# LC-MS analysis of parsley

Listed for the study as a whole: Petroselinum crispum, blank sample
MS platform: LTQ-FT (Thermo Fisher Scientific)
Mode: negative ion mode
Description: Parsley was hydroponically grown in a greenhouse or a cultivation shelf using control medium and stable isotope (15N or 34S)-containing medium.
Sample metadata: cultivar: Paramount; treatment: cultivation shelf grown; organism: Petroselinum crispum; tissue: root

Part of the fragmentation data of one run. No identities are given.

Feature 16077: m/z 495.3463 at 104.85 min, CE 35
strong (>30%): 431.0545
medium (5-30%): 433.4388 451.2983 459.1367 476.3290 477.4924 478.3644 479.2400
weak (<5%): 240.8397 467.8408

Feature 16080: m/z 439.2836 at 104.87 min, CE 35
strong (>30%): 393.4661 395.3731 411.3395 419.2045 421.2017
medium (5-30%): 325.1235 377.2971 403.3966 409.2954 421.8130

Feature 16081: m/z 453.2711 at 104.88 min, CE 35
strong (>30%): 407.3480
weak (<5%): 435.0225

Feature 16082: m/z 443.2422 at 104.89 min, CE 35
strong (>30%): 277.1408 353.3855 399.3629 407.2980 415.3404 425.2699
medium (5-30%): 337.2025 355.3420 371.2448 397.2049

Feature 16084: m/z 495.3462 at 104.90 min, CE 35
strong (>30%): 431.0227 477.4482
medium (5-30%): 451.4598 478.3156 479.4070 480.4177
weak (<5%): 449.4333 459.4576

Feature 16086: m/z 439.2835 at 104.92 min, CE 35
strong (>30%): 403.3313 419.3214 421.3814
medium (5-30%): 317.3380 379.6779 395.2210 397.3441 401.2885 420.4311 423.4673

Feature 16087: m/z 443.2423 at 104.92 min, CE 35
strong (>30%): 375.1080 387.3873 399.4186 407.4178 424.0984 425.3478
medium (5-30%): 356.7542 359.0974 371.3419 416.1203

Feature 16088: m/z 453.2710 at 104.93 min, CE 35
strong (>30%): 407.3650
weak (<5%): 435.1154

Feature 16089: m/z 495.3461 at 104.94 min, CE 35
strong (>30%): 431.1444
medium (5-30%): 437.3616 461.8373 476.3529 477.4008 479.1756
weak (<5%): 449.3898 451.5389 459.4731

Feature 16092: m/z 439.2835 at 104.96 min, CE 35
strong (>30%): 393.4749 421.2717
medium (5-30%): 310.9465 341.2155 353.8979 355.6635 377.4236 381.3994 394.9137 420.5064

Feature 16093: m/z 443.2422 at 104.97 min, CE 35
strong (>30%): 353.3574 387.3796 399.2962 407.3021
medium (5-30%): 243.0391 281.3307 292.9820 391.1123 400.3210 401.1199

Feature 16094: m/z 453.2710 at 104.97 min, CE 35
strong (>30%): 407.3471
weak (<5%): 435.2633

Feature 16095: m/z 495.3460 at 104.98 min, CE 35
strong (>30%): 431.1369 477.4542
medium (5-30%): 433.2855 437.4419 451.3694 459.3646 478.5275
weak (<5%): 423.5146 448.3904 479.2549

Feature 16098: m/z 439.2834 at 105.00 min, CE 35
strong (>30%): 377.4214 393.4594 394.2632 421.3650
medium (5-30%): 331.1245 368.3748 375.3216 395.2711 401.2937 422.2822

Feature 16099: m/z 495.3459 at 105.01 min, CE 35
strong (>30%): 431.0193 477.5233
medium (5-30%): 459.1374
weak (<5%): 476.3167 478.7145 479.3715 480.1500

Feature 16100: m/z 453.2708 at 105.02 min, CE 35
strong (>30%): 407.3582
weak (<5%): 434.9878

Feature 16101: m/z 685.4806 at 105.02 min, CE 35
strong (>30%): 279.2764
medium (5-30%): 423.3631

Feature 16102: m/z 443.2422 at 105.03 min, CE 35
strong (>30%): 383.2763 399.4200 407.3716 425.3712
medium (5-30%): 253.1282 259.1235 353.3227 384.7815 387.3523 400.2907

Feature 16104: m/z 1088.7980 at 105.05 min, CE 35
strong (>30%): 1043.8531 1048.8422

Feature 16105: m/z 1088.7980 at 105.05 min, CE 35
strong (>30%): 1022.7461 1044.8038

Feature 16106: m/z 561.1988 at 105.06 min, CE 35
strong (>30%): 285.4845 389.1908 426.9461
medium (5-30%): 493.8621

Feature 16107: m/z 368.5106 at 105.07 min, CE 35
strong (>30%): 283.2440 340.2047

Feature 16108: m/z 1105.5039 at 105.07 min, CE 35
strong (>30%): 774.6931 1085.9054

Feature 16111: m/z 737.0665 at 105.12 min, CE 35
strong (>30%): 591.1077
medium (5-30%): 647.0027

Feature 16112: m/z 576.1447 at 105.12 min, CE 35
strong (>30%): 531.1471 532.1484
medium (5-30%): 501.2234 502.2040
weak (<5%): 457.3480 519.1655 520.1562

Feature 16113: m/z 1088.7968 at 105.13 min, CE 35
strong (>30%): 1043.5820
medium (5-30%): 712.6914 759.7626 1000.1682 1005.9976 1074.8347
weak (<5%): 712.0836 753.3163 971.3649 1026.7094

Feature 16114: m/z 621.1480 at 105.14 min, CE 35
strong (>30%): 575.1247
medium (5-30%): 531.9449 533.7136 538.4363 547.1110 576.3325 577.0376
weak (<5%): 423.2466 530.3657 577.7497

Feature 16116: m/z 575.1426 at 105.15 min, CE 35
strong (>30%): 531.0975
medium (5-30%): 501.1708 519.1083
weak (<5%): 457.2323

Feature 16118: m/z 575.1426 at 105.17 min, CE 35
strong (>30%): 531.1665 532.1649
medium (5-30%): 501.3040 502.2751
weak (<5%): 458.2970 520.2192

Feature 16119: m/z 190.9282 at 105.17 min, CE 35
strong (>30%): 146.8564

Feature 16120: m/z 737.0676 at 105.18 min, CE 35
strong (>30%): 591.1361
medium (5-30%): 608.9410 646.8498 647.7061 663.6576 690.7924 693.3821
weak (<5%): 662.7016 692.6937

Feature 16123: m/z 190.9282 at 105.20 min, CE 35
strong (>30%): 146.8204

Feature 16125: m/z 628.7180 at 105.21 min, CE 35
strong (>30%): 336.9073 482.6928
medium (5-30%): 482.0804 538.7213 554.6115 582.8138 584.4225 610.9048
weak (<5%): 582.0545 610.2839

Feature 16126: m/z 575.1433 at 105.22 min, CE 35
strong (>30%): 531.1255
medium (5-30%): 501.0864
weak (<5%): 429.2209 519.1121

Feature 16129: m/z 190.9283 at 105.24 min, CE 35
strong (>30%): 146.8663

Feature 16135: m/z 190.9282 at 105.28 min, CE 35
strong (>30%): 146.8136

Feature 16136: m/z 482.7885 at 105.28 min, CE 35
strong (>30%): 336.8208
medium (5-30%): 438.8620
weak (<5%): 190.9401 437.9891

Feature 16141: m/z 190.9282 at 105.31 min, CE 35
strong (>30%): 146.8286

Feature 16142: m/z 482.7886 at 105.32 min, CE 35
strong (>30%): 336.8923
medium (5-30%): 190.9691 336.0507 438.9805
weak (<5%): 293.0343 435.8279 436.8142 437.9174

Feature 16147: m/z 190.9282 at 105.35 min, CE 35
strong (>30%): 146.8423

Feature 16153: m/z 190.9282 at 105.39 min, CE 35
strong (>30%): 146.8385

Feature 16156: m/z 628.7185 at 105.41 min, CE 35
strong (>30%): 336.8989 554.7950 582.8550 583.7942 584.7014 605.2853 609.3545 610.8445
medium (5-30%): 538.7895 587.4396

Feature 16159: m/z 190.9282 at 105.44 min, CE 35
strong (>30%): 146.9249

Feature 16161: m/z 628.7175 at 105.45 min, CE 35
strong (>30%): 337.0403 538.7379 554.9691 582.0100 582.9393 584.0161 598.4233 609.3756 610.2679 611.1592

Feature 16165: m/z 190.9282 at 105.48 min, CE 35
strong (>30%): 146.8294

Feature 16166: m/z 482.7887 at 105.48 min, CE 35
strong (>30%): 336.7588
medium (5-30%): 190.9395 438.1167 439.0374
weak (<5%): 408.8370 436.8152 456.0094 464.8100

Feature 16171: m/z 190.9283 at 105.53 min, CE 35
strong (>30%): 146.8296

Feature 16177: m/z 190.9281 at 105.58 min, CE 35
strong (>30%): 146.8598

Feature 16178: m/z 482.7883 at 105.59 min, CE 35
strong (>30%): 336.9488
medium (5-30%): 191.0500 336.2690 437.2510 438.1095 439.0508 452.2224 460.0158 464.8258 473.5030

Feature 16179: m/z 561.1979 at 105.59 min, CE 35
strong (>30%): 471.9969 487.6881 489.7347 514.8799 516.7221 517.7276 524.6876 530.7918 544.0850
medium (5-30%): 526.2045

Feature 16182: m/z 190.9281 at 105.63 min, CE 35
strong (>30%): 146.9264

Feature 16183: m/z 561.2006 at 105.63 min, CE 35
strong (>30%): 447.2102 518.0391 525.6959 538.4266
medium (5-30%): 463.7110 471.9699 487.8017 514.9806 516.9178 546.7469

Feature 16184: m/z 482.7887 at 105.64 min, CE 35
strong (>30%): 336.8428
medium (5-30%): 293.1380 366.8841 420.9694 439.1054 458.2955 467.4734
weak (<5%): 369.1295 451.4653

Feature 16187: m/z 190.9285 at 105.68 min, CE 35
strong (>30%): 146.8534

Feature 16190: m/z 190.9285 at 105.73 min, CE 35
strong (>30%): 146.8985

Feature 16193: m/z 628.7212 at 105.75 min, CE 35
strong (>30%): 482.6549 554.6902 582.9254 605.4207 606.5464 607.1622 620.3812
medium (5-30%): 585.7745 592.9924 610.5308

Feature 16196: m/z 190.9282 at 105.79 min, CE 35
strong (>30%): 146.8268

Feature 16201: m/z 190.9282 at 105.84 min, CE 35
strong (>30%): 146.8793

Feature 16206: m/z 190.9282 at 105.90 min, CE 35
strong (>30%): 146.7961

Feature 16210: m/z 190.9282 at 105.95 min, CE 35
strong (>30%): 146.9036
